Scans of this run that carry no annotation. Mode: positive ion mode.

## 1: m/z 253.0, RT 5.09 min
252.9 (54); 249.0 (32); 236.9 (30); 235.9 (65); 234.9 (91); 231.9 (31); 218.9 (32); 216.9 (69); 214.9 (39); 203.0 (40); 202.9 (35); 198.9 (100); 187.8 (41); 180.7 (37); 125.8 (30); 108.8 (33); 103.5 (27); 56.4 (27)

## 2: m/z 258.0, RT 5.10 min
255.0 (35); 237.0 (29); 234.9 (100); 232.8 (30); 231.7 (24); 230.9 (27); 221.9 (23); 217.0 (26); 212.9 (25); 200.9 (23); 198.9 (34); 198.9 (62); 195.9 (26); 181.4 (23); 180.9 (26); 180.9 (34); 165.0 (34); 47.6 (26)

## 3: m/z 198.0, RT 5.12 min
193.0 (31); 181.0 (25); 178.0 (32); 177.0 (30); 175.0 (86); 163.5 (25); 159.0 (36); 158.0 (30); 157.0 (100); 141.0 (75); 140.0 (28); 139.0 (61); 122.9 (36); 121.0 (95); 94.8 (22); 88.4 (23); 51.3 (22); 47.6 (26)

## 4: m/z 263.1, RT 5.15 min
261.1 (44); 245.9 (40); 236.9 (35); 234.9 (82); 230.9 (50); 227.9 (52); 214.9 (46); 198.9 (100); 192.3 (39); 191.9 (51); 187.4 (55); 166.9 (51); 160.9 (34); 150.0 (41); 137.0 (49); 134.9 (46); 123.1 (39); 103.0 (33)

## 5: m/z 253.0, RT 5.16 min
238.9 (30); 237.0 (29); 234.9 (100); 218.9 (32); 203.9 (30); 200.0 (27); 199.9 (37); 199.9 (26); 199.9 (32); 198.9 (69); 177.9 (27); 155.0 (26); 146.7 (26); 142.6 (26); 133.0 (30); 100.2 (28); 78.2 (30); 51.8 (25)

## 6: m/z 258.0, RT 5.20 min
254.0 (40); 253.0 (41); 236.9 (40); 235.1 (40); 219.9 (48); 218.9 (43); 215.0 (42); 212.9 (41); 201.5 (48); 198.9 (100); 194.7 (40); 180.9 (43); 158.9 (44); 153.1 (53); 146.9 (44); 80.2 (49); 62.9 (38); 53.1 (43)

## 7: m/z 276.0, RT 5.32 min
253.0 (52); 251.9 (42); 246.0 (41); 240.4 (39); 235.0 (100); 230.9 (34); 220.9 (43); 219.9 (34); 216.9 (72); 208.3 (35); 198.9 (88); 196.9 (43); 168.0 (42); 165.9 (57); 162.9 (34); 158.9 (40); 134.9 (39); 73.2 (37)

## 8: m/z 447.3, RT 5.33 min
447.3 (100); 419.9 (48); 408.3 (42); 405.1 (29); 396.9 (42); 393.0 (38); 389.9 (57); 388.9 (38); 374.8 (38); 367.9 (53); 365.2 (29); 364.9 (38); 360.9 (51); 343.9 (28); 281.1 (48); 274.8 (38); 210.5 (38); 158.9 (38)

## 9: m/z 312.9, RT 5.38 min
312.9 (53); 300.5 (60); 295.9 (47); 294.9 (100); 294.9 (48); 291.9 (54); 276.9 (38); 276.9 (86); 269.0 (41); 261.9 (55); 261.0 (38); 252.1 (40); 249.9 (64); 245.9 (59); 186.9 (55); 173.5 (35); 121.9 (41); 82.5 (44)

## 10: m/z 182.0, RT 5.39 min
177.0 (41); 167.0 (39); 154.0 (43); 150.0 (43); 143.0 (100); 139.0 (83); 135.9 (40); 135.0 (46); 134.5 (40); 125.0 (44); 117.0 (40); 116.9 (40); 116.0 (43); 107.0 (45); 104.0 (48); 98.0 (43); 91.7 (42); 57.5 (70)

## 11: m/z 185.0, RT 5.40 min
180.9 (17); 176.0 (26); 168.1 (22); 157.0 (19); 145.8 (16); 143.0 (70); 140.2 (32); 134.0 (100); 121.0 (33); 116.0 (66); 115.2 (14); 107.0 (34); 94.8 (23); 90.0 (32); 88.9 (12); 85.3 (27); 73.1 (18); 62.1 (24)

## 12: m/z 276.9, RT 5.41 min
253.0 (31); 236.9 (28); 235.0 (98); 232.9 (32); 216.9 (100); 214.9 (31); 212.9 (32); 210.4 (37); 200.9 (31); 198.9 (45); 181.9 (27); 178.9 (34); 154.1 (29); 153.0 (33); 134.9 (27); 95.7 (31); 93.7 (33); 78.5 (36)

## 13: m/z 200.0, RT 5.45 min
184.9 (19); 179.0 (20); 177.0 (32); 175.0 (30); 158.0 (21); 157.0 (32); 157.0 (46); 156.0 (20); 142.0 (23); 139.0 (100); 138.8 (19); 128.9 (24); 123.0 (35); 121.0 (20); 114.9 (23); 108.0 (23); 96.9 (24); 45.9 (22)

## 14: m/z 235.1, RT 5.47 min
234.9 (100); 218.9 (46); 216.9 (38); 209.9 (44); 208.9 (39); 203.9 (36); 202.5 (37); 195.0 (43); 192.0 (48); 181.0 (40); 177.9 (35); 168.9 (54); 167.1 (37); 166.0 (36); 157.0 (97); 142.1 (43); 121.0 (39); 116.9 (39)

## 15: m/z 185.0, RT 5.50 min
174.0 (40); 168.9 (39); 158.1 (43); 144.0 (39); 143.0 (48); 141.1 (58); 135.0 (47); 134.5 (46); 134.0 (50); 130.1 (41); 125.0 (77); 121.0 (48); 116.9 (50); 116.0 (44); 107.0 (100); 98.0 (50); 97.8 (55); 89.5 (51)

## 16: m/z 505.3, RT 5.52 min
505.3 (100); 498.1 (19); 497.5 (26); 464.3 (26); 458.8 (19); 435.8 (25); 428.8 (21); 398.4 (20); 379.8 (22); 359.9 (22); 352.9 (19); 320.9 (25); 303.9 (26); 259.0 (23); 254.4 (30); 227.1 (25); 177.1 (24); 115.1 (27)

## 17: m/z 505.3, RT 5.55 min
505.3 (100); 503.4 (19); 489.2 (23); 487.1 (20); 465.8 (26); 426.5 (23); 387.9 (26); 386.9 (21); 386.5 (20); 382.9 (36); 370.9 (24); 360.5 (23); 335.8 (21); 251.1 (19); 223.9 (21); 217.1 (19); 175.4 (28); 140.1 (31)

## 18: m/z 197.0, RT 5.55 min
194.9 (25); 177.0 (36); 175.0 (54); 174.0 (31); 169.1 (25); 159.0 (37); 159.0 (27); 158.0 (26); 157.0 (100); 145.0 (26); 141.0 (29); 139.0 (55); 135.0 (43); 134.9 (24); 120.9 (51); 116.9 (24); 69.4 (25); 49.7 (30)

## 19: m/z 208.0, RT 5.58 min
186.7 (8); 186.4 (19); 185.9 (13); 185.4 (9); 175.9 (41); 175.0 (42); 159.1 (38); 159.0 (100); 153.0 (39); 150.1 (38); 143.4 (5); 141.0 (82); 139.0 (52); 137.1 (36); 125.0 (17); 121.0 (31); 105.0 (42); 99.5 (47)

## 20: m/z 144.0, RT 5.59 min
134.0 (9); 125.0 (100); 116.9 (43); 116.0 (41)

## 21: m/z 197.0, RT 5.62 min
193.0 (33); 176.0 (32); 175.0 (58); 170.9 (33); 159.0 (33); 158.0 (33); 157.0 (94); 156.9 (40); 139.0 (100); 126.1 (36); 124.6 (34); 120.9 (62); 115.9 (37); 110.5 (31); 79.7 (44); 76.0 (38); 71.4 (36); 62.3 (31)

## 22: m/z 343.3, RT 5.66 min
320.9 (12); 286.5 (14); 276.9 (13); 262.9 (16); 241.2 (30); 240.2 (100); 233.7 (13); 220.0 (11); 186.9 (13); 184.2 (13); 183.2 (28); 163.0 (11); 158.9 (13); 102.1 (13); 95.1 (13); 80.0 (11); 48.6 (13); 47.3 (11)

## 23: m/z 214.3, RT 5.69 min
204.3 (23); 194.9 (46); 185.0 (15); 180.9 (40); 175.9 (47); 173.2 (11); 172.9 (34); 172.7 (29); 161.0 (35); 157.0 (100); 156.4 (53); 145.9 (44); 139.0 (50); 135.7 (18); 134.0 (46); 123.1 (36); 117.1 (38); 101.9 (43)

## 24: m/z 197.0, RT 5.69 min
193.1 (38); 191.0 (29); 177.0 (34); 176.0 (29); 175.3 (30); 175.0 (54); 173.0 (30); 163.0 (37); 158.0 (32); 157.0 (57); 141.0 (35); 140.0 (28); 138.9 (100); 129.0 (30); 123.0 (35); 121.0 (74); 116.9 (29); 59.2 (28)

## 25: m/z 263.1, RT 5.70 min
251.0 (51); 250.9 (32); 244.9 (25); 243.0 (46); 237.1 (29); 235.0 (100); 217.0 (27); 210.9 (32); 200.9 (30); 200.9 (31); 198.9 (44); 186.9 (34); 182.8 (21); 180.9 (41); 154.9 (33); 137.9 (38); 119.1 (41); 99.0 (41)

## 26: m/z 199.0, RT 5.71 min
180.0 (33); 177.0 (33); 175.0 (73); 162.5 (34); 159.0 (37); 158.0 (31); 157.0 (36); 157.0 (54); 141.0 (58); 139.0 (100); 131.0 (27); 122.9 (53); 122.8 (28); 107.3 (33); 100.8 (33); 82.9 (31); 69.2 (30); 62.1 (27)

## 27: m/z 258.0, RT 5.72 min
252.9 (38); 252.9 (38); 236.9 (100); 234.9 (67); 218.9 (71); 217.9 (35); 216.9 (31); 214.9 (37); 200.9 (31); 200.1 (44); 199.9 (34); 197.9 (59); 180.9 (38); 179.0 (42); 171.1 (41); 166.1 (38); 149.5 (54); 116.9 (47)

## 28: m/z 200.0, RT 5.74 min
195.0 (27); 182.0 (20); 175.0 (41); 159.0 (100); 158.0 (20); 141.0 (23); 138.9 (33); 129.4 (22); 123.0 (21); 122.9 (22); 121.0 (21); 116.9 (25); 112.0 (22); 94.8 (20); 92.4 (20); 83.9 (23); 72.4 (21); 52.3 (20)

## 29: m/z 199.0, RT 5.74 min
194.9 (21); 193.0 (19); 177.0 (39); 175.0 (28); 160.0 (21); 159.0 (49); 158.0 (22); 157.0 (34); 141.0 (34); 139.9 (21); 139.0 (100); 125.8 (21); 123.0 (58); 121.0 (21); 121.0 (42); 100.9 (21); 93.0 (21); 72.5 (20)

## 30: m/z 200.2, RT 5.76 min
193.0 (33); 179.0 (42); 177.0 (38); 175.0 (100); 173.0 (35); 167.0 (41); 159.0 (41); 158.0 (41); 157.0 (88); 156.5 (41); 155.5 (57); 154.0 (32); 146.0 (33); 139.0 (60); 125.0 (37); 123.0 (62); 74.8 (40); 66.4 (45)

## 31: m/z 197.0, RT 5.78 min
177.0 (21); 177.0 (30); 175.0 (100); 167.0 (24); 158.0 (26); 157.0 (66); 149.6 (27); 141.0 (27); 141.0 (20); 140.0 (21); 139.0 (55); 135.0 (20); 127.6 (26); 122.0 (24); 121.1 (22); 121.0 (37); 116.1 (24); 49.5 (24)

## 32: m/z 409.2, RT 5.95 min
409.2 (100); 409.0 (9); 370.9 (11); 368.9 (7); 365.9 (7); 364.8 (9); 334.9 (9); 315.9 (7); 310.9 (10); 289.1 (10); 287.9 (8); 264.3 (7); 192.8 (7); 143.5 (7); 136.1 (8); 136.0 (8); 121.1 (9); 119.1 (8)

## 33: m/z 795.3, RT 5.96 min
411.2 (11); 410.2 (28); 409.2 (100); 393.3 (2); 277.6 (2)

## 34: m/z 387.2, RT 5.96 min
328.9 (11); 235.9 (10); 209.6 (9); 185.1 (9); 181.0 (12); 121.1 (24); 119.1 (11); 105.1 (100); 103.1 (16); 102.5 (10); 93.1 (9); 92.7 (10); 82.5 (9); 75.7 (11); 67.2 (10); 66.9 (10); 49.1 (15); 45.5 (11)

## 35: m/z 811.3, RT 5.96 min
665.7 (4); 661.3 (4); 623.2 (4); 428.1 (6); 427.2 (5); 427.1 (18); 426.1 (29); 425.1 (100); 424.7 (4); 419.2 (4); 408.0 (4); 387.7 (4); 368.7 (3); 355.6 (4); 299.0 (4); 164.6 (4); 162.5 (4); 160.6 (4)

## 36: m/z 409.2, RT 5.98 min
409.2 (100); 370.9 (8); 363.2 (6); 334.9 (6); 305.8 (6); 301.8 (6); 300.4 (6); 289.1 (6); 228.1 (7); 226.9 (6); 219.1 (7); 160.9 (7); 145.0 (6); 144.9 (7); 144.5 (6); 123.4 (7); 103.1 (6); 63.5 (7)

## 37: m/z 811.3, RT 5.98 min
628.7 (7); 612.3 (5); 555.0 (6); 542.9 (4); 428.8 (5); 428.1 (4); 427.1 (16); 426.1 (31); 425.2 (15); 425.1 (100); 418.2 (6); 331.3 (5); 293.3 (4); 223.7 (6); 204.6 (5); 167.7 (5); 127.2 (5); 120.8 (5)

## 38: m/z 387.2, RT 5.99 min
349.9 (12); 336.3 (14); 300.9 (12); 274.1 (12); 272.9 (14); 243.0 (12); 182.9 (13); 165.1 (11); 155.0 (14); 121.1 (24); 121.0 (11); 119.0 (14); 106.1 (14); 105.1 (100); 93.1 (18); 63.4 (12); 58.5 (18); 51.2 (12)

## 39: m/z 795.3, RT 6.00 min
780.0 (12); 699.1 (10); 669.7 (13); 662.6 (13); 648.9 (10); 627.7 (14); 623.8 (11); 618.8 (12); 612.7 (11); 560.7 (12); 544.8 (11); 411.2 (10); 411.1 (12); 410.2 (16); 410.2 (11); 409.2 (100); 321.9 (13); 267.8 (13)

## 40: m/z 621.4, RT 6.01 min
621.5 (35); 621.4 (100); 621.3 (33); 500.2 (34); 491.2 (27); 486.9 (21); 483.8 (21); 474.8 (23); 449.2 (19); 436.8 (24); 409.2 (79); 409.2 (43); 360.0 (20); 331.2 (23); 320.9 (23); 280.9 (20); 175.3 (22); 116.0 (30)

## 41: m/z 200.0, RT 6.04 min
182.0 (52); 177.0 (60); 175.0 (80); 159.0 (83); 157.0 (47); 155.0 (53); 151.0 (44); 141.0 (100); 140.0 (38); 139.0 (57); 138.9 (48); 122.0 (50); 121.0 (42); 115.9 (50); 113.7 (54); 102.0 (49); 58.2 (46); 54.7 (39)

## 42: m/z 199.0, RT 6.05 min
180.9 (28); 177.4 (27); 177.0 (36); 176.0 (34); 175.0 (26); 160.1 (31); 160.0 (34); 159.0 (28); 157.0 (100); 151.0 (26); 149.4 (33); 141.0 (34); 139.0 (89); 132.0 (34); 122.9 (26); 121.0 (28); 119.1 (30); 95.5 (27)

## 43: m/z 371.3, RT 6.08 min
371.3 (25); 355.9 (25); 336.9 (24); 321.4 (25); 320.9 (22); 304.9 (19); 278.9 (20); 272.3 (19); 269.3 (20); 268.3 (100); 260.8 (18); 260.0 (20); 253.4 (16); 182.7 (23); 180.6 (16); 179.0 (22); 133.9 (32); 109.1 (17)

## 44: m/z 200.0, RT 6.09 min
193.0 (40); 179.0 (43); 177.0 (76); 175.0 (76); 174.0 (37); 159.0 (100); 158.0 (38); 157.0 (79); 146.0 (41); 145.0 (38); 134.9 (38); 134.1 (44); 123.0 (57); 120.9 (61); 111.7 (38); 95.2 (40); 81.9 (45); 69.9 (50)

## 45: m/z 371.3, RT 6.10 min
328.9 (45); 321.4 (45); 318.9 (40); 315.1 (42); 297.7 (40); 281.9 (40); 273.9 (36); 271.1 (48); 268.3 (100); 255.1 (43); 223.1 (42); 153.0 (55); 134.9 (39); 123.1 (40); 119.1 (39); 98.1 (36); 80.0 (38); 51.3 (48)

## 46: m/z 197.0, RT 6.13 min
195.1 (41); 177.0 (37); 175.8 (21); 175.4 (22); 175.0 (41); 174.0 (46); 159.0 (63); 158.0 (41); 157.0 (88); 155.0 (28); 141.0 (42); 140.0 (40); 139.0 (61); 139.0 (17); 139.0 (100); 97.1 (58); 90.5 (46); 84.9 (52)

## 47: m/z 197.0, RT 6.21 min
179.0 (21); 177.0 (45); 175.0 (100); 164.0 (29); 159.0 (42); 158.0 (25); 157.0 (66); 141.0 (28); 139.9 (22); 139.0 (63); 137.7 (21); 134.9 (26); 123.0 (19); 122.9 (29); 122.0 (19); 121.0 (24); 113.5 (24); 110.8 (20)

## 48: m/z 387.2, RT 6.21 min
332.9 (34); 326.9 (34); 311.9 (31); 300.9 (39); 275.1 (33); 275.1 (39); 274.5 (37); 261.9 (34); 231.1 (32); 227.0 (34); 226.9 (39); 212.9 (41); 199.9 (34); 175.0 (100); 147.1 (73); 143.1 (32); 99.0 (34); 49.0 (36)

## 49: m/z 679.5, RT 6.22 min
679.8 (15); 679.6 (16); 679.5 (100); 677.5 (13); 597.7 (14); 585.9 (12); 582.5 (15); 536.8 (12); 518.8 (16); 487.3 (14); 480.8 (15); 440.8 (20); 430.9 (13); 352.7 (23); 282.0 (17); 267.6 (13); 232.9 (18); 142.2 (12)

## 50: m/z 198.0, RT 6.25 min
195.0 (23); 193.0 (23); 193.0 (25); 177.0 (27); 176.9 (25); 176.0 (24); 175.0 (67); 159.0 (45); 158.0 (23); 157.0 (100); 139.0 (39); 123.0 (77); 121.0 (43); 114.1 (27); 112.9 (23); 104.5 (28); 103.4 (25); 49.6 (24)

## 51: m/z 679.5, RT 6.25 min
679.6 (9); 679.5 (16); 679.5 (100); 581.7 (16); 563.0 (16); 561.4 (21); 515.7 (22); 504.4 (20); 500.7 (21); 460.7 (9); 454.8 (22); 437.2 (13); 366.8 (14); 361.9 (19); 319.0 (23); 282.9 (18); 272.1 (20); 160.7 (17)

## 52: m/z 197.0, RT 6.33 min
185.0 (23); 175.0 (29); 158.0 (28); 157.0 (63); 157.0 (63); 141.0 (23); 139.0 (100); 128.0 (25); 122.9 (23); 121.0 (23); 121.0 (25); 117.3 (23); 117.0 (28); 116.9 (31); 97.5 (24); 82.3 (28); 72.0 (22); 53.4 (31)

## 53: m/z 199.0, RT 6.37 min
177.0 (26); 176.0 (20); 175.0 (100); 157.0 (54); 153.0 (28); 144.4 (23); 141.0 (32); 140.0 (20); 139.0 (44); 136.3 (31); 135.9 (20); 133.5 (20); 132.0 (28); 129.1 (31); 120.9 (22); 113.0 (24); 97.0 (23); 61.9 (26)

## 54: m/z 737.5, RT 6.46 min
737.5 (100); 737.4 (15); 697.3 (7); 664.9 (11); 644.7 (11); 634.8 (13); 632.5 (12); 628.7 (8); 627.7 (12); 622.8 (10); 587.3 (8); 562.7 (12); 499.3 (12); 462.9 (16); 462.6 (10); 355.3 (8); 355.0 (6); 352.9 (15)

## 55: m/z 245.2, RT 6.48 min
195.9 (45); 135.1 (100); 113.7 (58); 48.7 (25)

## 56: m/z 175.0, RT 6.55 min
175.0 (43); 159.1 (45); 159.0 (43); 158.1 (46); 158.0 (43); 157.0 (67); 157.0 (48); 144.1 (55); 139.0 (100); 139.0 (49); 135.1 (50); 127.7 (16); 122.9 (43)

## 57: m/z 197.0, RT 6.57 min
192.9 (31); 177.0 (23); 176.0 (34); 175.0 (100); 167.0 (35); 159.0 (56); 158.0 (30); 157.0 (59); 155.9 (24); 152.5 (24); 143.5 (26); 141.0 (36); 139.0 (79); 128.1 (28); 125.9 (34); 120.9 (31); 74.7 (36); 51.9 (20)

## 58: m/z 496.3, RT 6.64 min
496.3 (52); 433.3 (44); 431.8 (52); 395.8 (47); 386.8 (42); 364.2 (43); 322.0 (49); 316.8 (46); 235.1 (59); 199.1 (56); 186.1 (69); 184.8 (51); 184.1 (100); 159.0 (45); 142.0 (51); 125.0 (47); 116.0 (42); 54.0 (57)

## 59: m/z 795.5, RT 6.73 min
795.5 (100); 795.4 (38); 793.6 (66); 656.8 (35); 652.3 (45); 594.8 (45); 560.7 (39); 523.9 (38); 522.8 (35); 521.3 (42); 480.8 (36); 457.9 (37); 428.9 (47); 329.2 (35); 322.9 (34); 283.2 (48); 229.1 (44); 114.5 (44)

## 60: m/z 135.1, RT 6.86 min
121.1 (100); 120.1 (48); 77.7 (27)

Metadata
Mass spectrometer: maXis
Run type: blank
Data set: ICBG Stuffs Upload
MassIVE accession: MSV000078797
